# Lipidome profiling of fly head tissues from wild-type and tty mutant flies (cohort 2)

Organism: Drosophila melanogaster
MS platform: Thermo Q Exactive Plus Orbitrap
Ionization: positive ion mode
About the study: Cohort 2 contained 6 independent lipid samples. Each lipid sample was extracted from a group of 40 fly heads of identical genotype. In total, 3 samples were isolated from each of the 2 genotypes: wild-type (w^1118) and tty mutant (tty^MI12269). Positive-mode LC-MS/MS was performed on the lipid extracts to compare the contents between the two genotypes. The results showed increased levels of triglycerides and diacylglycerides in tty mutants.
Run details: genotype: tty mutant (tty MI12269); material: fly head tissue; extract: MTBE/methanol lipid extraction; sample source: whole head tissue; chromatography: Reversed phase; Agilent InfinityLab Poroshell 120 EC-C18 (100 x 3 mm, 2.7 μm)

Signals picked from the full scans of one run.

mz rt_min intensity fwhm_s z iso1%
852.791 15.75 1.3e6 11 1 21
824.769 15.75 1.3e6 11 1 59
804.706 15.79 6.1e6 12 1 59
798.664 15.79 4.4e6 13 - -
851.787 15.79 4.2e6 12 - -
792.706 15.81 1.1e8 12 1 54
862.784 15.81 9.8e6 12 1 60
876.800 15.81 7.0e6 13 1 59
795.714 15.82 3.0e6 11 1 14
797.661 15.83 8.1e6 13 - -
902.815 15.83 2.4e6 12 - -
754.692 15.85 2.0e6 11 1 53
903.819 15.85 1.6e6 12 - -
831.725 15.85 1.0e6 11 - -
818.721 15.86 5.4e7 12 1 55
785.662 15.86 1.2e6 10 - -
780.707 15.88 1.3e7 11 1 54
823.677 15.88 5.0e6 11 1 55
888.800 15.88 3.8e6 12 1 60
830.721 15.90 1.7e6 12 - -
844.737 15.94 1.5e7 10 1 57
849.692 15.94 1.6e6 8 1 53
811.677 15.94 1.3e6 8 1 59
806.722 15.97 1.5e7 13 1 54
768.707 15.97 7.4e6 9 1 57
870.753 15.97 2.4e6 11 1 67
838.784 16.00 1.1e6 9 - -
794.722 16.02 1.2e8 11 1 54
799.677 16.02 7.9e6 11 1 57
893.583 16.02 4.4e6 11 1 47
880.716 16.02 2.0e6 10 1 69
864.800 16.03 1.3e7 11 1 60
878.815 16.03 9.1e6 12 1 61
827.699 16.03 1.4e6 13 1 23
890.815 16.07 1.1e7 12 1 64
825.692 16.07 8.4e6 15 - -
832.737 16.08 4.6e6 16 1 58
820.737 16.10 1.3e8 12 1 56
904.831 16.11 8.3e6 12 1 64
826.696 16.11 4.8e6 15 - -
847.756 16.13 3.1e7 11 - -
916.831 16.13 4.4e6 11 - -
930.847 16.13 2.7e6 11 1 64
782.723 16.13 1.0e6 11 - -
846.753 16.16 5.5e7 11 - -
917.834 16.16 2.5e6 11 - -
858.752 16.16 1.4e6 11 1 68
808.738 16.18 1.3e7 11 1 55
448.326 16.18 5.2e6 226 - -
851.708 16.18 4.8e6 10 1 58
462.342 16.18 2.8e6 149 - -
379.335 16.18 2.5e6 11 1 33
367.335 16.18 9.2e5 13 - -
872.768 16.21 1.1e7 10 1 60
813.693 16.21 1.1e6 10 - -
877.724 16.23 1.2e6 7 1 56
839.708 16.23 1.1e6 8 1 64
834.753 16.24 1.1e7 13 1 55
898.784 16.24 1.6e6 9 - -
829.797 16.28 7.4e6 10 1 54
827.708 16.28 7.1e6 12 1 58
797.742 16.28 1.5e6 9 1 32
822.753 16.32 9.0e7 11 1 57
892.831 16.34 9.1e6 11 1 62
918.847 16.34 8.7e6 11 - -
906.847 16.34 6.2e6 11 1 68
921.614 16.34 2.3e6 13 1 45
920.853 16.35 2.0e6 12 - -
848.769 16.38 1.1e8 11 1 61
919.850 16.38 5.7e6 11 - -
860.768 16.38 2.9e6 19 1 61
853.723 16.39 8.0e6 15 1 56
932.862 16.39 5.9e6 11 1 66
958.878 16.43 1.0e6 11 1 73
874.784 16.45 2.5e7 11 1 63
836.769 16.45 8.8e6 12 1 58
944.862 16.45 1.7e6 11 1 69
879.739 16.49 2.5e6 13 1 63
863.787 16.50 3.3e6 12 - -
841.725 16.50 9.7e5 11 - -
862.784 16.53 5.2e6 12 - -
900.800 16.53 2.4e6 11 1 68
367.335 16.56 2.2e6 12 - -
857.746 16.61 9.4e5 12 - -
850.785 16.63 4.0e7 10 1 58
855.740 16.63 5.2e6 11 1 56
920.862 16.63 3.3e6 10 1 72
934.878 16.63 1.9e6 11 1 63
449.330 16.63 1.3e6 220 - -
949.646 16.63 1.3e6 12 1 59
876.800 16.68 4.1e7 11 1 61
946.878 16.68 2.8e6 11 1 72
881.755 16.69 5.6e6 13 1 61
960.894 16.69 1.6e6 10 1 65
676.602 16.69 1.4e6 11 - -
888.800 16.69 1.2e6 19 1 65
904.831 16.71 1.2e6 13 1 74
902.816 16.72 2.2e6 12 - -
883.761 16.72 1.1e6 13 1 22
864.801 16.77 3.4e6 12 1 61
903.819 16.77 1.4e6 12 - -
890.816 16.81 1.3e6 12 1 69
671.573 16.92 2.9e6 11 1 50
367.336 16.94 1.4e7 11 1 29
666.618 16.94 3.3e6 10 1 49
649.591 16.95 1.5e6 11 1 48
379.336 16.99 1.6e7 11 1 31
678.618 16.99 6.0e6 11 1 52
683.573 16.99 2.8e6 12 1 51
879.820 16.99 1.7e6 11 - -
661.591 16.99 1.0e6 17 1 50
904.832 17.01 1.2e6 11 1 58
381.351 17.13 9.9e6 14 1 31
663.607 17.15 1.4e6 12 1 52
685.589 17.17 2.9e6 11 - -
686.592 17.20 1.5e6 12 1 24
369.351 17.34 3.9e7 11 1 29
675.677 17.34 1.4e7 11 1 51
680.632 17.34 6.9e6 15 1 50
395.367 17.34 1.7e6 12 1 35
694.649 17.34 1.1e6 11 1 47
703.708 17.34 9.6e5 12 1 45
383.367 17.55 2.4e6 11 1 32
687.605 17.56 1.1e6 10 1 52
397.383 17.70 5.3e6 11 1 32
696.665 17.70 1.9e6 11 1 53
701.620 17.70 1.8e6 11 1 52
345.124 19.10 1.7e6 272 - -
383.204 22.15 1.6e6 351 1 21
351.001 22.23 1.0e6 10 1 9
329.007 22.26 2.3e6 13 1 10
411.010 22.26 9.1e5 11 1 15
508.990 22.28 9.6e5 8 1 13
426.987 22.29 2.0e6 10 1 11
486.995 22.33 1.4e6 15 1 22
584.976 22.34 1.0e6 12 1 14
404.992 22.39 2.5e6 31 1 15
341.000 22.45 9.1e5 41 - -
562.981 22.47 1.2e6 30 - -
322.989 22.50 4.2e6 38 - -
480.978 22.50 2.2e6 30 1 21
345.124 22.50 1.0e6 26 - -
361.101 22.52 2.0e6 26 - -
319.054 22.52 1.8e6 30 1 10
638.967 22.53 9.6e5 25 - -
459.033 22.55 9.6e5 23 1 19
301.044 22.56 4.6e6 30 - -
556.965 22.57 1.2e6 24 - -
414.953 22.58 5.1e6 30 - -
496.956 22.58 4.8e6 40 1 12
572.942 22.58 1.9e6 30 - -
398.975 22.58 1.9e6 27 1 13
654.945 22.58 1.5e6 33 1 22
339.970 22.58 1.2e6 53 - -
335.032 22.60 1.7e6 36 - -
475.010 22.61 1.5e6 26 1 16
317.021 22.64 7.9e6 34 - -
377.079 22.64 1.4e6 29 - -
432.964 22.64 1.2e6 33 - -
316.985 22.66 2.3e6 49 1 10
